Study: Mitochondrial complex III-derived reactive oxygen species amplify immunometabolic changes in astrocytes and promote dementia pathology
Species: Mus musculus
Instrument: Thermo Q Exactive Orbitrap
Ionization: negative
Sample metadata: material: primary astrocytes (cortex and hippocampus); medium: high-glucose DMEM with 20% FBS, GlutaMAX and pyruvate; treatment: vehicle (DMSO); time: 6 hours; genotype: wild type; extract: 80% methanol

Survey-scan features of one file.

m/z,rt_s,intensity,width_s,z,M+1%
166.054,579,5.4e4,41,-,-
215.049,579,5.3e4,11,-,-
101.009,579,4.9e4,10,-,-
441.026,579,4.1e4,10,-,-
169.025,579,3.3e4,101,-,-
179.047,581,2.5e5,17,-,-
117.929,581,1.4e5,40,-,-
114.934,581,6.8e4,35,-,-
171.027,581,5.3e4,12,-,-
165.019,581,4.8e4,20,-,-
178.051,581,3.6e4,46,-,-
156.991,582,3.0e5,110,-,-
187.097,582,1.7e5,19,-,-
171.015,582,1.2e5,15,-,-
217.019,582,1.0e5,14,-,-
217.021,582,8.5e4,12,-,-
185.082,582,8.0e4,23,-,-
119.030,582,7.4e4,12,-,-
480.108,582,7.1e4,6,-,-
167.035,582,6.8e4,47,-,-
119.039,582,6.6e4,12,-,-
156.998,582,6.5e4,32,-,-
191.049,582,6.0e4,12,-,-
149.024,582,5.2e4,47,-,-
215.016,582,5.0e4,13,-,-
118.969,582,4.5e4,31,-,-
166.051,582,4.0e4,7,-,-
116.043,582,3.9e4,95,-,-
344.102,583,2.8e5,12,1,18
211.039,583,2.3e5,9,-,-
323.064,583,1.8e5,13,-,-
540.132,583,1.5e5,6,-,-
348.087,583,1.2e5,10,-,-
215.019,583,1.2e5,19,-,-
407.166,583,1.1e5,12,-,-
462.096,583,1.1e5,13,-,-
427.125,583,9.7e4,10,-,-
173.057,583,9.0e4,5,-,-
326.145,583,8.8e4,10,-,-
146.082,583,8.4e4,14,-,-
